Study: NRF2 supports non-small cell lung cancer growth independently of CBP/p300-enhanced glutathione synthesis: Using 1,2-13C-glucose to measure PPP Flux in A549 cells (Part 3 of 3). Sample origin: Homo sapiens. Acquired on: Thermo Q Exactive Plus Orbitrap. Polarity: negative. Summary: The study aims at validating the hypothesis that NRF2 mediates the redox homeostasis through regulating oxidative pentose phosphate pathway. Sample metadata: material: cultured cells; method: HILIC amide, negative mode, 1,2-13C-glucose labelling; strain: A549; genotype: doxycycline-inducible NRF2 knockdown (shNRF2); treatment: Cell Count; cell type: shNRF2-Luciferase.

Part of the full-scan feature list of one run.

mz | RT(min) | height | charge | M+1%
145.050 | 3.57 | 1.2e6 | - | -
353.193 | 3.57 | 3.4e5 | - | -
73.019 | 3.57 | 1.2e6 | - | -
246.033 | 3.57 | 5.0e5 | - | -
215.032 | 3.57 | 3.5e6 | 1 | 6
132.011 | 3.57 | 2.8e6 | 1 | 5
219.036 | 3.57 | 1.9e6 | - | -
130.089 | 3.57 | 7.3e5 | - | -
125.899 | 3.57 | 5.9e5 | - | -
125.023 | 3.57 | 4.9e5 | - | -
160.841 | 3.57 | 3.9e5 | - | -
162.838 | 3.57 | 3.7e5 | - | -
242.101 | 3.58 | 1.5e6 | 1 | 17
145.041 | 3.58 | 1.1e6 | - | -
244.026 | 3.58 | 9.2e5 | 1 | 12
314.083 | 3.58 | 8.7e5 | 1 | 12
395.049 | 3.58 | 4.0e5 | - | -
168.989 | 3.58 | 4.6e6 | 1 | 6
244.108 | 3.58 | 9.9e5 | - | -
161.045 | 3.58 | 9.4e5 | - | -
103.030 | 3.58 | 7.8e5 | - | -
312.076 | 3.58 | 5.4e5 | - | -
199.999 | 3.58 | 4.8e5 | - | -
454.111 | 3.58 | 3.5e5 | - | -
163.051 | 3.59 | 1.6e6 | 1 | 6
143.034 | 3.59 | 7.4e5 | - | -
121.041 | 3.59 | 6.2e5 | - | -
133.041 | 3.59 | 4.5e5 | - | -
131.090 | 3.59 | 2.5e6 | 1 | 9
198.074 | 3.59 | 2.4e6 | 1 | 9
115.030 | 3.59 | 2.1e6 | - | -
71.013 | 3.59 | 2.0e6 | - | -
312.158 | 3.59 | 1.4e6 | 1 | 8
73.019 | 3.59 | 1.2e6 | 1 | 11
119.034 | 3.59 | 8.1e5 | - | -
225.061 | 3.59 | 7.4e5 | - | -
310.151 | 3.59 | 6.9e5 | - | -
60.016 | 3.59 | 4.7e5 | - | -
248.960 | 3.59 | 3.7e5 | - | -
131.034 | 3.59 | 3.7e5 | - | -
89.940 | 3.59 | 3.5e5 | - | -
101.023 | 3.60 | 1.0e6 | - | -
227.068 | 3.60 | 7.0e5 | - | -
219.018 | 3.60 | 6.9e5 | - | -
217.012 | 3.60 | 4.4e5 | - | -
61.019 | 3.60 | 3.4e5 | - | -
127.000 | 3.60 | 2.7e6 | 1 | 3
264.935 | 3.60 | 3.7e5 | - | -
172.985 | 3.61 | 2.0e6 | 1 | 9
128.911 | 3.61 | 5.3e5 | - | -
174.992 | 3.62 | 1.3e6 | - | -
130.930 | 3.62 | 9.6e5 | - | -
128.952 | 3.62 | 4.1e5 | - | -
132.928 | 3.62 | 4.0e5 | - | -
381.972 | 3.63 | 7.2e5 | - | -
228.064 | 3.63 | 3.6e5 | - | -
280.908 | 3.63 | 1.8e6 | - | -
196.946 | 3.63 | 9.2e5 | - | -
448.831 | 3.63 | 8.4e5 | - | -
298.010 | 3.63 | 3.8e5 | - | -
465.933 | 3.63 | 3.7e5 | - | -
462.847 | 3.64 | 6.3e5 | - | -
532.793 | 3.64 | 6.1e5 | - | -
286.854 | 3.64 | 5.0e5 | - | -
218.103 | 3.64 | 3.7e6 | 1 | 12
118.930 | 3.64 | 2.0e6 | - | -
324.914 | 3.64 | 1.8e6 | 1 | 7
144.972 | 3.64 | 1.8e6 | - | -
302.065 | 3.64 | 8.3e5 | 1 | 16
294.924 | 3.64 | 8.0e5 | - | -
370.815 | 3.64 | 3.9e5 | - | -
732.704 | 3.64 | 3.7e5 | - | -
616.754 | 3.64 | 3.4e5 | - | -
478.821 | 3.64 | 4.6e6 | 1 | 10
548.767 | 3.64 | 4.1e6 | 1 | 9
562.782 | 3.64 | 4.0e6 | 1 | 7
226.936 | 3.64 | 2.5e6 | 1 | 5
408.875 | 3.64 | 2.2e6 | 1 | 9
646.744 | 3.64 | 1.9e6 | 1 | 9
632.728 | 3.64 | 1.8e6 | 1 | 13
576.798 | 3.64 | 1.6e6 | 1 | 10
492.837 | 3.64 | 1.6e6 | 1 | 12
156.990 | 3.64 | 1.2e6 | - | -
660.760 | 3.64 | 8.6e5 | - | -
730.706 | 3.64 | 8.3e5 | - | -
716.690 | 3.64 | 6.8e5 | - | -
120.927 | 3.64 | 6.5e5 | - | -
468.802 | 3.64 | 4.4e5 | - | -
300.879 | 3.64 | 4.1e5 | - | -
662.758 | 3.64 | 3.9e5 | - | -
590.814 | 3.64 | 3.8e5 | - | -
364.870 | 3.65 | 1.3e6 | 1 | 8
378.886 | 3.65 | 8.9e5 | - | -
546.808 | 3.65 | 5.1e5 | - | -
718.689 | 3.65 | 4.0e5 | - | -
552.764 | 3.65 | 3.7e5 | - | -
289.102 | 3.65 | 8.7e5 | 1 | 16
371.047 | 3.65 | 7.9e5 | 1 | 15
384.840 | 3.65 | 4.0e5 | - | -
88.039 | 3.67 | 1.7e6 | 1 | 5
214.012 | 3.67 | 8.7e5 | - | -
135.067 | 3.67 | 4.7e5 | - | -
128.912 | 3.68 | 4.0e5 | - | -
307.112 | 3.68 | 1.9e6 | 1 | 12
389.058 | 3.68 | 4.7e5 | - | -
217.039 | 3.68 | 4.5e5 | - | -
145.041 | 3.69 | 6.5e5 | - | -
71.013 | 3.70 | 1.9e6 | - | -
179.055 | 3.70 | 3.2e6 | 1 | 8
163.051 | 3.70 | 1.3e6 | 1 | 6
161.045 | 3.70 | 8.4e5 | 1 | 9
227.068 | 3.70 | 6.3e5 | 1 | 7
160.061 | 3.71 | 2.1e6 | 1 | 7
144.972 | 3.71 | 2.0e6 | - | -
73.019 | 3.71 | 1.2e6 | - | -
103.030 | 3.71 | 8.6e5 | - | -
115.030 | 3.71 | 1.9e6 | - | -
60.016 | 3.72 | 2.9e6 | - | -
71.013 | 3.72 | 1.8e6 | 1 | 11
75.007 | 3.72 | 1.5e6 | - | -
324.914 | 3.72 | 9.6e5 | 1 | 9
217.119 | 3.72 | 5.8e5 | 1 | 13
308.940 | 3.72 | 3.9e5 | - | -
422.891 | 3.72 | 3.5e5 | - | -
88.003 | 3.72 | 5.1e6 | 1 | 3
119.034 | 3.72 | 1.2e6 | 1 | 10
271.095 | 3.72 | 1.2e6 | - | -
268.104 | 3.72 | 7.0e5 | 1 | 15
214.029 | 3.72 | 3.5e5 | - | -
171.965 | 3.73 | 1.1e6 | - | -
273.101 | 3.73 | 5.2e5 | - | -
312.130 | 3.73 | 4.9e5 | - | -
115.039 | 3.73 | 4.8e5 | - | -
212.023 | 3.73 | 4.7e5 | - | -
314.137 | 3.73 | 4.6e5 | - | -
131.034 | 3.73 | 4.5e5 | - | -
114.935 | 3.73 | 2.0e6 | 1 | 3
185.980 | 3.73 | 9.1e5 | - | -
371.149 | 3.73 | 8.0e5 | 1 | 17
269.088 | 3.73 | 5.2e5 | - | -
102.018 | 3.73 | 5.1e5 | - | -
373.156 | 3.73 | 4.2e5 | - | -
257.079 | 3.73 | 4.0e5 | - | -
170.006 | 3.73 | 3.9e5 | - | -
144.066 | 3.73 | 3.8e5 | - | -
155.990 | 3.73 | 3.4e5 | - | -
116.927 | 3.74 | 5.9e5 | - | -
61.019 | 3.74 | 3.5e5 | - | -
121.041 | 3.74 | 3.2e6 | 1 | 4
328.116 | 3.74 | 1.4e6 | 1 | 11
228.049 | 3.74 | 6.2e5 | - | -
369.152 | 3.74 | 5.7e5 | 1 | 20
330.114 | 3.75 | 2.7e6 | 1 | 10
116.034 | 3.75 | 2.6e6 | 1 | 6
328.107 | 3.75 | 1.6e6 | 1 | 11
230.007 | 3.75 | 1.3e6 | 1 | 14
98.024 | 3.75 | 1.3e6 | 1 | 8
326.109 | 3.75 | 8.1e5 | 1 | 14
104.034 | 3.75 | 5.9e5 | - | -
74.023 | 3.75 | 1.4e6 | - | -
244.023 | 3.75 | 8.7e5 | - | -
214.033 | 3.75 | 8.4e5 | - | -
331.055 | 3.75 | 8.0e5 | - | -
333.053 | 3.75 | 5.7e5 | 1 | 16
168.989 | 3.76 | 3.0e6 | - | -
181.071 | 3.77 | 1.5e6 | 1 | 14
232.005 | 3.77 | 2.1e6 | - | -
216.031 | 3.77 | 9.4e5 | - | -
116.071 | 3.78 | 2.5e6 | 1 | 7
246.021 | 3.78 | 1.4e6 | - | -
65.013 | 3.78 | 1.4e6 | - | -
61.017 | 3.79 | 2.9e6 | - | -
230.047 | 3.79 | 7.0e5 | 1 | 9
224.978 | 3.80 | 5.7e5 | - | -
112.050 | 3.80 | 4.1e5 | - | -
61.987 | 3.80 | 3.7e5 | - | -
184.097 | 3.81 | 5.7e5 | - | -
129.055 | 3.82 | 5.1e5 | - | -
211.996 | 3.82 | 1.8e6 | 1 | 12
196.022 | 3.82 | 1.4e6 | 1 | 6
210.038 | 3.82 | 1.3e6 | 1 | 10
119.016 | 3.82 | 7.0e5 | - | -
295.034 | 3.82 | 4.9e5 | - | -
226.012 | 3.83 | 2.0e6 | 1 | 8
155.001 | 3.83 | 7.2e5 | - | -
156.984 | 3.83 | 3.6e5 | - | -
322.955 | 3.84 | 7.7e5 | 1 | 11
336.971 | 3.84 | 6.1e5 | - | -
436.906 | 3.84 | 4.7e5 | - | -
420.933 | 3.84 | 3.4e5 | - | -
157.993 | 3.84 | 2.3e6 | 1 | 18
338.929 | 3.84 | 1.3e6 | 1 | 7
352.945 | 3.84 | 1.2e6 | 1 | 10
254.968 | 3.84 | 8.6e5 | 1 | 8
240.952 | 3.84 | 7.3e5 | - | -
238.994 | 3.84 | 5.6e5 | - | -
156.983 | 3.84 | 4.4e5 | - | -
450.922 | 3.84 | 3.4e5 | - | -
267.082 | 3.84 | 1.1e6 | - | -
156.997 | 3.84 | 3.9e5 | - | -
265.075 | 3.84 | 3.7e5 | - | -
285.092 | 3.84 | 3.7e5 | - | -
229.084 | 3.85 | 2.2e6 | - | -
227.077 | 3.85 | 8.4e5 | - | -
165.067 | 3.85 | 6.8e5 | - | -
203.067 | 3.85 | 6.1e5 | - | -
198.074 | 3.85 | 5.6e5 | - | -
243.099 | 3.85 | 4.0e5 | - | -
146.081 | 3.85 | 2.9e6 | - | -
332.130 | 3.85 | 2.3e6 | 1 | 9
298.151 | 3.85 | 2.2e6 | - | -
273.110 | 3.85 | 2.0e6 | - | -
126.010 | 3.85 | 1.9e6 | - | -
212.979 | 3.85 | 1.2e6 | - | -
312.121 | 3.85 | 1.1e6 | 1 | 13
191.994 | 3.85 | 1.1e6 | - | -
275.117 | 3.85 | 1.1e6 | - | -
330.123 | 3.85 | 8.9e5 | - | -
271.103 | 3.85 | 7.1e5 | - | -
330.168 | 3.85 | 7.0e5 | - | -
310.115 | 3.85 | 4.1e5 | - | -
314.173 | 3.85 | 3.9e5 | - | -
417.939 | 3.85 | 3.4e5 | - | -
168.989 | 3.86 | 3.5e6 | 1 | 6
219.055 | 3.86 | 1.4e6 | - | -
132.029 | 3.86 | 7.8e5 | - | -
217.048 | 3.86 | 6.1e5 | - | -
221.052 | 3.86 | 5.5e5 | - | -
306.087 | 3.86 | 5.3e6 | 1 | 9
195.033 | 3.86 | 3.1e6 | - | -
196.036 | 3.86 | 1.5e6 | - | -
375.150 | 3.86 | 5.9e5 | - | -
273.000 | 3.86 | 5.4e5 | - | -
271.004 | 3.87 | 5.2e6 | - | -
574.963 | 3.87 | 1.5e6 | - | -
539.004 | 3.87 | 8.0e5 | - | -
612.919 | 3.87 | 7.9e5 | - | -
576.960 | 3.87 | 5.6e5 | - | -
197.039 | 3.87 | 5.2e5 | - | -
171.065 | 3.87 | 3.6e5 | - | -
125.003 | 3.87 | 3.7e6 | - | -
537.007 | 3.87 | 3.0e6 | - | -
499.052 | 3.87 | 2.6e6 | - | -
81.952 | 3.87 | 1.2e6 | - | -
106.980 | 3.87 | 1.1e6 | - | -
433.975 | 3.87 | 5.8e5 | - | -
662.022 | 3.87 | 5.5e5 | - | -
411.993 | 3.87 | 3.7e5 | - | -
121.028 | 3.87 | 3.6e5 | - | -
501.048 | 3.87 | 3.5e5 | - | -
449.949 | 3.88 | 2.5e6 | 1 | 10
288.056 | 3.88 | 5.7e5 | - | -
370.939 | 3.88 | 4.1e5 | - | -
126.048 | 3.88 | 3.4e5 | - | -
94.980 | 3.88 | 4.4e5 | - | -
269.249 | 3.88 | 3.9e5 | - | -
146.045 | 3.88 | 3.7e5 | - | -
217.039 | 3.89 | 1.6e6 | - | -
198.043 | 3.89 | 4.3e5 | - | -
290.972 | 3.89 | 4.1e5 | - | -
219.036 | 3.89 | 4.1e5 | - | -
311.115 | 3.89 | 2.9e6 | - | -
146.081 | 3.89 | 2.5e6 | - | -
206.010 | 3.89 | 2.3e6 | - | -
367.174 | 3.89 | 2.3e6 | - | -
364.153 | 3.89 | 1.3e6 | - | -
384.955 | 3.89 | 9.0e5 | - | -
304.071 | 3.89 | 8.4e5 | - | -
95.980 | 3.89 | 7.5e5 | - | -
117.048 | 3.89 | 6.4e5 | - | -
547.926 | 3.89 | 5.3e5 | - | -
197.939 | 3.89 | 4.5e5 | - | -
279.042 | 3.90 | 4.1e6 | - | -
300.158 | 3.90 | 3.5e6 | - | -
119.034 | 3.90 | 3.4e6 | 1 | 6
71.013 | 3.90 | 2.4e6 | - | -
343.037 | 3.90 | 2.3e6 | 1 | 15
179.055 | 3.90 | 2.1e6 | - | -
271.095 | 3.90 | 1.4e6 | - | -
92.042 | 3.90 | 1.4e6 | - | -
296.135 | 3.90 | 1.3e6 | - | -
241.084 | 3.90 | 9.5e5 | - | -
482.932 | 3.90 | 8.5e5 | - | -
302.173 | 3.90 | 8.2e5 | - | -
330.114 | 3.90 | 6.9e5 | - | -
468.916 | 3.90 | 6.4e5 | - | -
273.102 | 3.90 | 5.5e5 | - | -
130.930 | 3.90 | 5.0e5 | - | -
209.966 | 3.90 | 4.3e5 | - | -
151.051 | 3.90 | 4.3e5 | - | -
303.988 | 3.90 | 3.4e5 | - | -
163.051 | 3.90 | 3.6e6 | - | -
73.019 | 3.90 | 2.8e6 | - | -
145.041 | 3.90 | 2.3e6 | - | -
101.023 | 3.90 | 2.1e6 | - | -
227.068 | 3.90 | 2.0e6 | - | -
117.048 | 3.90 | 1.9e6 | - | -
232.105 | 3.90 | 1.6e6 | - | -
93.048 | 3.90 | 1.4e6 | - | -
185.093 | 3.90 | 1.4e6 | - | -
61.025 | 3.90 | 1.3e6 | - | -
182.074 | 3.90 | 1.2e6 | - | -
167.082 | 3.90 | 1.1e6 | - | -
133.041 | 3.90 | 9.8e5 | - | -
403.923 | 3.90 | 8.8e5 | - | -
184.058 | 3.90 | 7.4e5 | - | -
319.962 | 3.90 | 6.8e5 | - | -
113.023 | 3.90 | 6.3e5 | - | -
271.107 | 3.90 | 6.0e5 | - | -
105.048 | 3.90 | 5.9e5 | - | -
87.035 | 3.90 | 5.5e5 | - | -
97.019 | 3.90 | 4.8e5 | - | -
168.089 | 3.90 | 4.5e5 | - | -
114.027 | 3.90 | 4.4e5 | - | -
134.046 | 3.91 | 3.4e6 | - | -
264.028 | 3.91 | 1.7e6 | 1 | 9
103.030 | 3.91 | 1.5e6 | - | -
198.074 | 3.91 | 1.5e6 | - | -
417.939 | 3.91 | 1.2e6 | - | -
73.025 | 3.91 | 8.2e5 | - | -
246.121 | 3.91 | 6.5e5 | - | -
501.900 | 3.91 | 4.6e5 | - | -
72.016 | 3.91 | 4.3e5 | - | -
515.916 | 3.91 | 4.2e5 | - | -
118.055 | 3.91 | 3.9e5 | - | -
74.031 | 3.91 | 3.8e5 | - | -
166.076 | 3.91 | 3.8e5 | - | -
104.042 | 3.91 | 3.8e5 | - | -
102.027 | 3.91 | 3.4e5 | - | -
218.022 | 3.91 | 1.2e6 | - | -
60.019 | 3.91 | 6.9e5 | - | -
123.059 | 3.91 | 3.7e5 | - | -
413.977 | 3.91 | 3.5e5 | - | -
278.044 | 3.91 | 3.3e6 | 1 | 10
200.032 | 3.91 | 2.1e6 | - | -
410.003 | 3.91 | 4.1e5 | - | -
376.021 | 3.92 | 4.7e5 | - | -
316.000 | 3.92 | 4.5e5 | - | -
116.061 | 3.92 | 8.6e5 | - | -
144.972 | 3.93 | 5.0e6 | - | -
156.982 | 3.93 | 1.5e6 | - | -
156.980 | 3.93 | 4.3e5 | - | -
198.017 | 3.94 | 4.1e6 | 1 | 9
196.059 | 3.94 | 9.4e5 | - | -
491.949 | 3.94 | 7.2e5 | - | -
267.075 | 3.94 | 5.0e5 | - | -
310.010 | 3.94 | 8.7e5 | 1 | 21
296.126 | 3.94 | 5.0e5 | - | -
407.987 | 3.95 | 2.4e6 | 1 | 18
157.053 | 3.95 | 1.8e6 | - | -
158.995 | 3.95 | 1.6e6 | - | -
505.964 | 3.95 | 1.4e6 | 1 | 14
393.972 | 3.95 | 1.3e6 | 1 | 12
603.941 | 3.95 | 6.3e5 | 1 | 20
295.994 | 3.95 | 3.7e5 | - | -
701.919 | 3.95 | 3.4e5 | - | -
156.983 | 3.95 | 2.4e6 | - | -
130.957 | 3.96 | 8.8e5 | - | -
589.926 | 3.96 | 3.4e5 | - | -
226.936 | 3.96 | 9.7e5 | - | -
339.061 | 3.96 | 6.9e5 | - | -
437.038 | 3.96 | 4.8e5 | - | -
538.880 | 3.96 | 3.6e5 | - | -
143.978 | 3.97 | 3.1e6 | - | -
97.976 | 3.97 | 3.5e5 | - | -
91.030 | 3.97 | 4.4e6 | - | -
618.845 | 3.97 | 1.1e6 | - | -
353.948 | 3.98 | 4.3e6 | - | -
242.950 | 3.98 | 1.1e6 | - | -
118.930 | 3.98 | 4.7e5 | - | -
340.927 | 3.98 | 4.1e6 | 1 | 8
326.912 | 3.98 | 9.6e5 | - | -
117.048 | 3.98 | 7.7e5 | - | -
408.875 | 3.98 | 5.2e5 | - | -
344.098 | 3.98 | 4.1e5 | - | -
328.901 | 3.98 | 3.8e5 | - | -
646.877 | 3.99 | 4.4e6 | 1 | 16
632.861 | 3.99 | 3.1e6 | 1 | 17
744.854 | 3.99 | 1.1e6 | - | -
730.838 | 3.99 | 1.1e6 | 1 | 18
518.909 | 3.99 | 6.6e5 | - | -
746.852 | 3.99 | 6.4e5 | - | -
552.896 | 3.99 | 6.0e5 | - | -
620.843 | 3.99 | 4.2e5 | - | -
650.873 | 3.99 | 3.9e5 | - | -
324.914 | 3.99 | 3.7e6 | - | -
310.898 | 3.99 | 4.8e5 | - | -
89.023 | 4.00 | 4.8e6 | - | -
422.891 | 4.00 | 3.5e6 | 1 | 13
256.966 | 4.00 | 2.8e6 | 1 | 9
520.868 | 4.00 | 1.8e6 | 1 | 10
132.945 | 4.00 | 1.3e6 | - | -
139.975 | 4.00 | 1.1e6 | - | -
144.978 | 4.00 | 7.8e5 | - | -
60.990 | 4.00 | 4.9e5 | - | -
187.001 | 4.00 | 4.3e5 | - | -
440.903 | 4.00 | 4.1e5 | - | -
616.887 | 4.00 | 3.8e5 | - | -
454.918 | 4.00 | 8.2e5 | - | -
241.955 | 4.00 | 4.0e5 | - | -
